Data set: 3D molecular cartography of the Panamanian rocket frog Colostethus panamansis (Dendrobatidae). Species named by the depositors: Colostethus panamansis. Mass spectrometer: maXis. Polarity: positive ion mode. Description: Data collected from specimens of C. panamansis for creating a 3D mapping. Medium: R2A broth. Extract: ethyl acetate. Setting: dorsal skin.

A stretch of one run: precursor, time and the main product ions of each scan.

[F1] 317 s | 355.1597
[
155.081 ... 100;
201.088 ... 21;
127.086 ... 13;
195.108 ... 9;
156.083 ... 7;
128.010 ... 6;
140.086 ... 6;
254.164 ... 6;
208.062 ... 6;
156.067 ... 5;
278.075 ... 5;
99.092 ... 5;
278.167 ... 5;
147.073 ... 5;
102.103 ... 5;
115.046 ... 5;
137.074 ... 5;
323.164 ... 5;
185.082 ... 5;
227.106 ... 5;
193.094 ... 4;
136.009 ... 4;
321.322 ... 4;
200.112 ... 4;
183.151 ... 4;
331.122 ... 4;
136.078 ... 4;
281.041 ... 4
]

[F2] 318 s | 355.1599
[
155.082 ... 100;
201.089 ... 66;
156.081 ... 18;
155.046 ... 9;
195.109 ... 8;
139.046 ... 8;
116.070 ... 7;
203.069 ... 6;
136.075 ... 6;
98.045 ... 6;
202.076 ... 6;
183.148 ... 6;
147.080 ... 6;
210.084 ... 6;
163.122 ... 6;
339.227 ... 5;
212.102 ... 5;
323.224 ... 5;
338.168 ... 5;
125.071 ... 5;
256.053 ... 5;
270.161 ... 5;
211.107 ... 5;
257.045 ... 5;
182.054 ... 5;
254.166 ... 5;
127.087 ... 5;
280.132 ... 5
]

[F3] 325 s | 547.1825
[
278.067 ... 100;
136.061 ... 36;
177.071 ... 24;
376.105 ... 18;
146.025 ... 18;
250.075 ... 15;
279.068 ... 14;
335.180 ... 14;
156.079 ... 11;
348.111 ... 10;
142.946 ... 10;
235.055 ... 9;
322.071 ... 9;
242.053 ... 9;
249.121 ... 9;
96.046 ... 9;
223.069 ... 9;
195.071 ... 8;
314.108 ... 8;
209.130 ... 8;
341.153 ... 8;
277.898 ... 8;
166.084 ... 8;
276.106 ... 8;
353.170 ... 8;
137.066 ... 7;
198.085 ... 7;
213.020 ... 7
]

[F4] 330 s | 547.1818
[
278.069 ... 100;
202.077 ... 16;
136.059 ... 14;
260.053 ... 14;
284.080 ... 12;
514.233 ... 11;
412.124 ... 11;
280.068 ... 11;
493.998 ... 10;
134.029 ... 10;
229.155 ... 10;
136.042 ... 9;
202.107 ... 9;
177.064 ... 9;
250.074 ... 8;
376.096 ... 8;
102.039 ... 8;
131.173 ... 8;
171.131 ... 8;
231.042 ... 8;
157.107 ... 7;
286.990 ... 7;
322.091 ... 7;
545.313 ... 7;
394.122 ... 7;
463.224 ... 7;
436.210 ... 7;
137.984 ... 7
]

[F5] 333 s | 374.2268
[
229.153 ... 100;
183.150 ... 15;
230.156 ... 12;
195.109 ... 7;
184.152 ... 6;
130.053 ... 6;
216.128 ... 6;
254.162 ... 5;
194.112 ... 5;
372.226 ... 5;
187.102 ... 4;
160.079 ... 4;
231.153 ... 4;
275.118 ... 4;
143.116 ... 4;
356.221 ... 4;
112.026 ... 4;
176.151 ... 4;
195.081 ... 4;
158.891 ... 4;
180.140 ... 4;
231.099 ... 4;
334.146 ... 4;
184.079 ... 3;
189.057 ... 3;
268.960 ... 3;
264.918 ... 3;
150.056 ... 3
]

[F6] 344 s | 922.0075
[
922.009 ... 100;
348.070 ... 16;
136.064 ... 7;
349.083 ... 6;
630.196 ... 6;
580.171 ... 6;
393.026 ... 5;
559.221 ... 5;
250.111 ... 5;
508.248 ... 5;
497.980 ... 4;
331.052 ... 4;
398.286 ... 4;
155.074 ... 4;
324.167 ... 4;
229.149 ... 4;
696.960 ... 4;
697.198 ... 4;
439.940 ... 4;
251.024 ... 4;
498.980 ... 4;
500.198 ... 4;
723.348 ... 4;
574.337 ... 4;
609.987 ... 4;
432.223 ... 3;
437.050 ... 3;
606.245 ... 3
]

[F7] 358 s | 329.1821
[
127.087 ... 100;
155.081 ... 50;
273.162 ... 12;
197.124 ... 12;
128.088 ... 11;
113.112 ... 10;
266.826 ... 10;
223.055 ... 9;
169.135 ... 8;
140.083 ... 7;
199.071 ... 7;
219.022 ... 7;
230.136 ... 7;
147.064 ... 6;
156.080 ... 6;
205.100 ... 6;
211.147 ... 6;
228.137 ... 6;
159.117 ... 6;
130.049 ... 6;
172.051 ... 6;
199.110 ... 6;
244.960 ... 6;
142.090 ... 6;
174.082 ... 6;
183.134 ... 6;
249.126 ... 5;
254.153 ... 5
]

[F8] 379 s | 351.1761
[
267.135 ... 100;
221.127 ... 62;
315.161 ... 26;
251.143 ... 19;
136.063 ... 19;
180.102 ... 15;
174.080 ... 15;
138.052 ... 14;
136.047 ... 12;
126.086 ... 11;
253.142 ... 10;
154.051 ... 10;
143.115 ... 9;
156.065 ... 8;
108.033 ... 8;
102.058 ... 8;
153.068 ... 8;
170.078 ... 7;
268.137 ... 7;
166.074 ... 7;
269.153 ... 7;
241.966 ... 7;
132.101 ... 7;
153.105 ... 7;
199.105 ... 7;
165.094 ... 6;
171.070 ... 6;
151.055 ... 6
]

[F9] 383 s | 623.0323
[
623.032 ... 100;
540.007 ... 91;
477.989 ... 35;
558.017 ... 32;
475.994 ... 22;
393.971 ... 19;
455.987 ... 18;
413.977 ... 14;
331.953 ... 12;
415.972 ... 11;
541.008 ... 11;
351.960 ... 8;
289.944 ... 7;
457.986 ... 6;
353.955 ... 5;
290.928 ... 5;
291.939 ... 5;
478.989 ... 4;
287.948 ... 4;
395.965 ... 4;
559.022 ... 4;
269.938 ... 4;
373.961 ... 4
]

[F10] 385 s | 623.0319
[
623.032 ... 100;
540.006 ... 90;
477.989 ... 38;
558.018 ... 30;
475.994 ... 22;
393.971 ... 20;
455.988 ... 18;
413.977 ... 14;
415.973 ... 13;
331.954 ... 11;
541.010 ... 11;
351.961 ... 9;
457.985 ... 7;
289.942 ... 6;
353.958 ... 6;
269.938 ... 5;
559.018 ... 4;
373.964 ... 4;
329.959 ... 4;
287.947 ... 4;
291.937 ... 4;
333.950 ... 4;
395.966 ... 3
]

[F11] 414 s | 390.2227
[
240.170 ... 100;
181.134 ... 34;
211.143 ... 33;
306.184 ... 33;
209.128 ... 29;
102.056 ... 15;
241.173 ... 13;
183.157 ... 9;
212.139 ... 8;
390.218 ... 8;
169.104 ... 7;
142.106 ... 7;
252.779 ... 7;
201.088 ... 7;
198.142 ... 7;
139.089 ... 6;
213.083 ... 6;
110.072 ... 6;
186.124 ... 6;
173.129 ... 6;
329.663 ... 6;
197.124 ... 6;
229.130 ... 6;
194.167 ... 6;
167.086 ... 5;
130.049 ... 5;
373.070 ... 5;
140.069 ... 5
]

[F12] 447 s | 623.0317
[
623.032 ... 100;
540.007 ... 95;
477.988 ... 36;
558.017 ... 32;
393.972 ... 25;
475.994 ... 23;
455.990 ... 20;
413.976 ... 16;
415.975 ... 12;
331.954 ... 12;
351.960 ... 11;
541.008 ... 10;
289.943 ... 8;
457.984 ... 6;
269.939 ... 6;
559.019 ... 5;
290.927 ... 5;
353.958 ... 5;
395.967 ... 5;
333.950 ... 5;
478.985 ... 4;
291.939 ... 4;
329.961 ... 4;
373.963 ... 4;
287.948 ... 4
]
